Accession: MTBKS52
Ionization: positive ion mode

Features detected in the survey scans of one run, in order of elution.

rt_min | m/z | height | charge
13.13 | 139.990 | 6.5e1 | -
13.13 | 335.150 | 3.5e1 | -
13.13 | 747.431 | 2.3e1 | -
13.13 | 742.474 | 2.3e1 | -
13.13 | 590.424 | 1.9e1 | -
13.13 | 505.356 | 1.9e1 | -
13.13 | 165.988 | 1.9e1 | -
13.14 | 812.456 | 5.7e1 | -
13.14 | 902.466 | 2.7e1 | -
13.14 | 271.090 | 2.0e1 | -
13.15 | 466.715 | 4.4e1 | 2
13.16 | 1307.761 | 2.0e1 | -
13.18 | 682.344 | 2.7e1 | 2
13.18 | 243.881 | 2.6e1 | -
13.18 | 269.173 | 2.1e1 | -
13.18 | 223.991 | 1.6e1 | -
13.19 | 241.880 | 1.6e1 | -
13.21 | 113.014 | 2.0e1 | -
13.22 | 366.374 | 3.9e1 | -
13.22 | 335.261 | 3.0e1 | -
13.22 | 113.017 | 2.8e1 | -
13.22 | 112.519 | 2.8e1 | -
13.23 | 457.231 | 7.7e1 | -
13.23 | 245.231 | 2.9e1 | -
13.23 | 409.092 | 2.9e1 | -
13.23 | 463.205 | 1.5e1 | -
13.23 | 173.028 | 2.0e1 | -
13.23 | 587.341 | 1.7e1 | -
13.25 | 457.227 | 7.9e1 | -
13.25 | 925.425 | 2.8e1 | -
13.25 | 395.072 | 1.8e1 | -
13.27 | 184.986 | 4.9e1 | -
13.27 | 927.402 | 1.7e1 | -
13.28 | 749.412 | 4.5e1 | -
13.28 | 591.102 | 2.4e1 | -
13.28 | 313.907 | 1.7e1 | -
13.28 | 823.351 | 2.3e1 | -
13.29 | 526.427 | 2.9e1 | -
13.29 | 158.963 | 2.4e1 | -
13.30 | 339.290 | 2.8e1 | -
13.31 | 418.248 | 4.1e1 | -
13.32 | 243.889 | 2.2e1 | -
13.32 | 269.975 | 1.5e1 | -
13.33 | 709.474 | 1.6e1 | -
13.34 | 749.407 | 4.4e1 | -
13.34 | 141.982 | 4.3e1 | -
13.35 | 245.879 | 1.6e1 | -
13.37 | 113.015 | 2.6e1 | -
13.37 | 531.383 | 2.2e1 | -
13.37 | 113.968 | 1.9e1 | -
13.38 | 261.225 | 2.4e1 | -
13.40 | 100.509 | 5.6e1 | -
13.40 | 113.964 | 2.1e1 | -
13.41 | 184.985 | 5.0e1 | -
13.42 | 143.963 | 4.9e1 | -
13.43 | 435.246 | 5.0e1 | -
13.43 | 182.968 | 3.0e1 | -
13.43 | 112.518 | 2.9e1 | -
13.44 | 336.323 | 4.4e1 | -
13.44 | 165.990 | 1.7e1 | -
13.45 | 101.073 | 1.9e1 | -
13.46 | 100.014 | 1.5e1 | -
13.47 | 482.402 | 2.6e1 | -
13.48 | 443.329 | 2.4e1 | -
13.49 | 338.283 | 3.9e1 | -
13.49 | 580.215 | 2.6e1 | -
13.50 | 507.256 | 2.0e1 | -
13.50 | 145.952 | 1.8e1 | -
13.50 | 473.265 | 6.7e1 | -
13.50 | 918.528 | 4.3e1 | -
13.50 | 300.981 | 2.8e1 | -
13.50 | 538.688 | 2.2e1 | -
13.50 | 111.118 | 2.1e1 | -
13.50 | 1047.451 | 1.8e1 | -
13.50 | 485.276 | 1.7e1 | -
13.51 | 340.357 | 4.9e1 | -
13.51 | 521.230 | 2.9e1 | -
13.52 | 509.283 | 6.6e1 | -
13.52 | 291.611 | 3.9e1 | -
13.52 | 1024.464 | 3.4e1 | -
13.52 | 1020.435 | 2.6e1 | -
13.52 | 514.323 | 2.5e1 | -
13.52 | 165.988 | 1.9e1 | -
13.53 | 491.274 | 7.9e1 | 1
13.53 | 1503.712 | 4.9e1 | -
13.53 | 1019.462 | 4.9e1 | 1
13.53 | 1505.715 | 4.2e1 | -
13.53 | 780.311 | 3.2e1 | -
13.53 | 1018.440 | 2.9e1 | -
13.53 | 531.259 | 2.5e1 | -
13.53 | 1123.382 | 2.0e1 | -
13.53 | 436.259 | 1.7e1 | -
13.54 | 528.325 | 6.3e1 | -
13.54 | 988.508 | 5.6e1 | 1
13.54 | 578.188 | 5.2e1 | 1
13.54 | 300.976 | 3.7e1 | -
13.54 | 895.487 | 2.5e1 | -
13.54 | 531.276 | 2.2e1 | -
13.54 | 1121.393 | 1.9e1 | -
13.54 | 706.338 | 1.9e1 | -
13.55 | 987.514 | 8.6e1 | 1
13.55 | 893.484 | 8.5e1 | -
13.55 | 947.521 | 7.8e1 | 1
13.55 | 1023.446 | 7.4e1 | -
13.55 | 271.095 | 6.2e1 | 2
13.55 | 992.544 | 2.0e1 | -
13.55 | 223.994 | 1.9e1 | -
13.55 | 1121.361 | 1.8e1 | -
13.55 | 292.107 | 1.6e1 | -
13.55 | 526.419 | 1.6e1 | -
13.56 | 512.229 | 6.2e1 | 2
13.56 | 889.543 | 2.7e1 | -
13.56 | 781.309 | 2.3e1 | -
13.56 | 1025.438 | 2.2e1 | 1
13.56 | 949.540 | 1.5e1 | -
13.56 | 536.186 | 5.8e1 | -
13.57 | 917.517 | 8.4e1 | -
13.57 | 529.384 | 7.3e1 | -
13.57 | 1022.452 | 6.7e1 | -
13.57 | 894.489 | 4.5e1 | -
13.57 | 514.309 | 4.0e1 | -
13.57 | 538.194 | 3.6e1 | -
13.57 | 521.229 | 3.4e1 | -
13.57 | 973.453 | 3.2e1 | -
13.57 | 532.355 | 2.9e1 | -
13.57 | 443.329 | 2.9e1 | -
13.57 | 291.112 | 2.8e1 | -
13.57 | 617.424 | 2.4e1 | -
13.57 | 269.096 | 2.1e1 | -
13.58 | 540.191 | 8.4e1 | -
13.58 | 340.362 | 5.2e1 | -
13.58 | 1024.453 | 3.9e1 | -
13.59 | 888.532 | 4.9e1 | -
13.59 | 336.331 | 4.2e1 | -
13.59 | 615.411 | 2.6e1 | -
13.59 | 339.292 | 2.5e1 | -
13.60 | 537.191 | 5.8e1 | -
13.60 | 464.206 | 2.0e1 | -
13.61 | 492.272 | 1.6e1 | -
13.61 | 341.365 | 1.7e1 | -
13.62 | 304.973 | 4.8e1 | -
13.62 | 141.988 | 3.0e1 | -
13.62 | 511.732 | 2.6e1 | -
13.62 | 974.428 | 1.5e1 | -
13.63 | 140.994 | 3.5e1 | -
13.63 | 158.962 | 2.2e1 | -
13.63 | 418.238 | 2.0e1 | -
13.63 | 641.093 | 1.7e1 | -
13.64 | 340.357 | 7.4e1 | -
13.64 | 101.073 | 1.8e1 | -
13.65 | 145.956 | 1.5e1 | -
13.67 | 534.284 | 4.8e1 | 1
13.67 | 435.248 | 2.8e1 | -
13.67 | 291.110 | 1.8e1 | -
13.68 | 340.361 | 7.8e1 | -
13.68 | 223.988 | 2.3e1 | -
13.68 | 673.427 | 2.0e1 | -
13.68 | 291.607 | 1.9e1 | -
13.69 | 243.885 | 2.4e1 | -
13.70 | 435.252 | 3.7e1 | -
13.70 | 599.398 | 2.0e1 | -
13.70 | 158.963 | 1.9e1 | -
13.71 | 491.167 | 4.4e1 | -
13.72 | 113.014 | 2.9e1 | -
13.72 | 418.257 | 3.2e1 | -
13.73 | 333.140 | 3.6e1 | -
13.73 | 790.591 | 1.7e1 | -
13.73 | 888.537 | 1.5e1 | -
13.74 | 277.218 | 6.2e1 | -
13.74 | 245.233 | 1.6e1 | -
13.75 | 435.255 | 4.2e1 | -
13.75 | 457.235 | 2.9e1 | -
13.75 | 341.363 | 2.1e1 | -
13.75 | 556.438 | 2.1e1 | -
13.75 | 834.604 | 2.0e1 | -
13.76 | 377.318 | 1.6e1 | -
13.77 | 608.249 | 2.9e1 | -
13.78 | 607.257 | 5.3e1 | -
13.78 | 338.274 | 3.3e1 | -
13.78 | 245.884 | 2.2e1 | -
13.78 | 319.303 | 2.1e1 | -
13.79 | 607.248 | 5.6e1 | -
13.79 | 101.070 | 2.1e1 | -
13.80 | 140.997 | 3.7e1 | -
13.80 | 142.988 | 2.0e1 | -
13.81 | 742.465 | 3.3e1 | 1
13.81 | 512.414 | 3.0e1 | -
13.81 | 517.383 | 1.9e1 | -
13.81 | 748.449 | 1.7e1 | -
13.82 | 545.385 | 6.2e1 | 1
13.82 | 399.307 | 2.0e1 | -
13.83 | 110.016 | 1.7e1 | -
13.83 | 113.969 | 1.6e1 | -
13.83 | 141.000 | 4.2e1 | -
13.83 | 435.247 | 2.8e1 | -
13.83 | 165.989 | 1.8e1 | -
13.83 | 599.415 | 1.7e1 | -
13.84 | 280.266 | 5.3e1 | -
13.84 | 263.239 | 5.3e1 | -
13.84 | 243.886 | 3.9e1 | -
13.84 | 468.394 | 3.4e1 | -
13.84 | 338.281 | 2.3e1 | -
13.84 | 245.231 | 1.7e1 | -
13.85 | 101.074 | 2.2e1 | -
13.85 | 241.888 | 1.6e1 | -
13.86 | 473.349 | 2.7e1 | -
13.86 | 424.362 | 2.2e1 | -
13.87 | 491.171 | 3.1e1 | -
13.88 | 186.981 | 3.1e1 | -
13.89 | 363.314 | 2.5e1 | -
13.89 | 438.381 | 2.4e1 | -
13.89 | 489.354 | 1.8e1 | -
13.90 | 435.260 | 2.4e1 | -
13.90 | 100.012 | 2.0e1 | -
13.91 | 243.888 | 4.4e1 | -
13.91 | 491.163 | 2.8e1 | -
13.92 | 140.994 | 4.1e1 | -
13.93 | 311.256 | 4.3e1 | -
13.93 | 112.516 | 3.2e1 | -
13.94 | 113.967 | 1.5e1 | -
13.94 | 223.988 | 2.6e1 | -
13.94 | 100.010 | 2.0e1 | -
13.94 | 142.993 | 2.0e1 | -
13.94 | 658.510 | 1.5e1 | -
13.95 | 117.963 | 1.6e1 | -
13.97 | 186.980 | 2.8e1 | -
13.97 | 241.886 | 2.6e1 | -
13.97 | 508.338 | 2.5e1 | -
13.97 | 165.987 | 2.0e1 | -
13.98 | 184.988 | 6.2e1 | -
13.98 | 182.965 | 3.6e1 | -
14.00 | 145.955 | 2.2e1 | -
14.00 | 115.965 | 3.2e1 | -
14.01 | 600.411 | 6.1e1 | -
14.02 | 633.417 | 5.4e1 | 1
14.02 | 615.408 | 4.2e1 | -
14.02 | 435.261 | 2.6e1 | -
14.02 | 245.884 | 2.4e1 | -
14.03 | 599.401 | 7.5e1 | -
14.03 | 435.252 | 2.5e1 | -
14.04 | 140.997 | 4.3e1 | -
14.04 | 141.987 | 3.8e1 | -
14.04 | 110.019 | 2.7e1 | -
14.04 | 834.599 | 1.7e1 | -
14.04 | 101.070 | 1.7e1 | -
14.05 | 113.016 | 3.4e1 | -
14.05 | 540.430 | 1.8e1 | -
14.06 | 143.961 | 6.3e1 | -
14.06 | 243.885 | 4.4e1 | -
14.06 | 112.518 | 4.1e1 | -
14.06 | 182.969 | 3.0e1 | -
14.09 | 186.979 | 3.2e1 | -
14.09 | 100.013 | 2.2e1 | -
14.09 | 790.606 | 1.7e1 | -
14.10 | 413.206 | 1.9e1 | -
14.11 | 355.287 | 8.3e1 | 1
14.11 | 245.228 | 5.3e1 | -
14.11 | 243.881 | 3.7e1 | -
14.12 | 411.206 | 2.6e1 | -
14.12 | 443.337 | 2.2e1 | -
14.12 | 142.990 | 2.1e1 | -
14.14 | 482.409 | 2.0e1 | -
14.15 | 417.246 | 4.8e1 | -
14.15 | 112.517 | 3.3e1 | -
14.16 | 452.382 | 3.2e1 | -
14.16 | 245.879 | 2.0e1 | -
14.16 | 332.151 | 4.6e1 | -
14.16 | 144.979 | 2.1e1 | -
14.17 | 333.148 | 6.9e1 | -
14.17 | 374.304 | 5.0e1 | -
14.17 | 309.106 | 4.4e1 | -
14.17 | 109.103 | 3.3e1 | -
14.17 | 101.072 | 2.9e1 | -
14.17 | 123.118 | 2.5e1 | -
14.17 | 457.224 | 2.4e1 | -
14.17 | 702.536 | 2.3e1 | -
14.18 | 243.209 | 3.3e1 | -
14.18 | 223.171 | 2.6e1 | -
14.18 | 949.522 | 2.3e1 | -
14.18 | 209.155 | 2.0e1 | -
14.18 | 195.143 | 1.9e1 | -
14.19 | 611.369 | 2.4e1 | -
14.19 | 947.498 | 2.3e1 | -
14.22 | 1045.593 | 8.2e1 | -
14.23 | 806.386 | 7.1e1 | 1
14.23 | 768.881 | 1.9e1 | -
14.24 | 1094.643 | 8.2e1 | -
14.24 | 811.517 | 7.3e1 | -
14.24 | 336.261 | 6.2e1 | -
14.24 | 505.353 | 3.5e1 | -
14.24 | 766.394 | 2.2e1 | -
14.24 | 1450.895 | 2.1e1 | -
14.25 | 273.081 | 6.3e1 | -
14.25 | 667.395 | 5.3e1 | -
14.25 | 425.285 | 4.2e1 | -
14.25 | 489.350 | 3.5e1 | -
14.25 | 754.505 | 2.7e1 | -
14.25 | 692.399 | 1.9e1 | -
14.25 | 1439.914 | 1.7e1 | -
14.26 | 867.309 | 4.9e1 | -
14.26 | 708.397 | 2.6e1 | -
14.26 | 871.299 | 1.7e1 | -
14.27 | 730.498 | 7.1e1 | -
14.27 | 649.392 | 5.6e1 | -
14.27 | 764.372 | 5.4e1 | 1
14.27 | 750.415 | 3.8e1 | -
14.27 | 487.342 | 3.7e1 | -
14.27 | 738.922 | 3.9e1 | -
14.27 | 112.519 | 3.1e1 | -
14.27 | 1146.705 | 1.9e1 | -
14.27 | 165.990 | 1.5e1 | -
14.27 | 1579.744 | 1.5e1 | -
14.28 | 731.462 | 4.3e1 | -
14.28 | 182.964 | 3.0e1 | -
14.28 | 570.458 | 2.3e1 | -
14.29 | 869.312 | 4.1e1 | -
14.29 | 1443.875 | 3.9e1 | -
14.29 | 831.290 | 3.6e1 | -
14.29 | 1444.925 | 3.1e1 | -
14.30 | 385.695 | 7.8e1 | -
14.30 | 352.327 | 5.8e1 | -
14.30 | 561.337 | 4.2e1 | -
14.30 | 254.087 | 2.7e1 | -
14.31 | 765.389 | 6.1e1 | 1
14.31 | 635.416 | 5.8e1 | -
14.31 | 513.389 | 4.7e1 | -
14.31 | 1477.836 | 2.4e1 | -
14.31 | 871.318 | 1.5e1 | -
14.32 | 355.287 | 7.5e1 | -
14.32 | 597.395 | 6.0e1 | -
14.32 | 561.325 | 4.3e1 | -
14.32 | 554.444 | 1.6e1 | -
14.33 | 317.207 | 5.4e1 | -
14.33 | 526.429 | 2.2e1 | -
14.33 | 760.393 | 1.5e1 | -
14.33 | 573.397 | 7.8e1 | 1
14.33 | 673.417 | 7.8e1 | 1
14.33 | 181.121 | 2.8e1 | -
14.33 | 409.280 | 2.2e1 | -
14.33 | 316.201 | 1.7e1 | -
14.33 | 662.414 | 1.6e1 | -
14.34 | 167.106 | 4.7e1 | -
14.34 | 365.243 | 2.7e1 | -
14.35 | 381.247 | 2.4e1 | -
14.35 | 625.317 | 1.9e1 | -
14.35 | 100.012 | 1.5e1 | -
14.36 | 145.957 | 2.7e1 | -
14.36 | 636.395 | 2.5e1 | -
14.36 | 299.202 | 2.5e1 | -
14.37 | 443.334 | 2.8e1 | -
14.38 | 143.963 | 6.2e1 | -
14.38 | 140.997 | 4.8e1 | -
14.39 | 184.988 | 6.5e1 | -
14.39 | 143.960 | 5.1e1 | -
14.39 | 615.201 | 1.9e1 | -
14.41 | 466.416 | 3.0e1 | -
14.41 | 165.989 | 2.0e1 | -
14.42 | 422.383 | 3.3e1 | -
14.42 | 564.560 | 1.7e1 | -
14.42 | 377.319 | 1.6e1 | -
14.43 | 184.986 | 5.3e1 | -
14.43 | 399.313 | 1.8e1 | -
14.43 | 245.878 | 2.2e1 | -
14.43 | 331.288 | 1.9e1 | -
14.43 | 110.018 | 1.7e1 | -
14.44 | 223.993 | 2.4e1 | -
14.44 | 528.313 | 1.9e1 | -
14.45 | 142.993 | 2.1e1 | -
14.46 | 337.277 | 3.2e1 | -
14.46 | 987.495 | 2.7e1 | -
14.46 | 115.967 | 2.5e1 | -
14.47 | 143.961 | 4.8e1 | -
14.47 | 243.885 | 4.5e1 | -
14.47 | 284.910 | 2.0e1 | -
14.48 | 518.466 | 1.5e1 | -
14.49 | 521.215 | 2.2e1 | -
14.49 | 687.125 | 2.0e1 | -
14.50 | 269.097 | 1.7e1 | -
14.51 | 536.195 | 3.0e1 | -
14.52 | 352.318 | 5.4e1 | -
14.53 | 506.256 | 7.0e1 | -
14.53 | 1019.455 | 1.6e1 | -
14.54 | 291.611 | 2.8e1 | -
14.54 | 145.952 | 2.6e1 | -
14.54 | 101.072 | 2.5e1 | -
14.54 | 502.221 | 4.7e1 | 2
14.54 | 1022.461 | 3.7e1 | -
14.54 | 115.964 | 2.1e1 | -
14.54 | 628.484 | 1.7e1 | -
14.55 | 290.609 | 6.0e1 | -
14.55 | 507.274 | 1.9e1 | -
14.55 | 780.316 | 1.9e1 | -
14.56 | 113.017 | 3.4e1 | -
14.56 | 948.539 | 1.7e1 | -
14.56 | 590.563 | 1.6e1 | -
14.57 | 1021.452 | 7.8e1 | -
14.57 | 1023.450 | 4.8e1 | -
14.57 | 503.222 | 4.1e1 | -
14.57 | 145.957 | 2.4e1 | -
14.57 | 687.119 | 2.1e1 | -
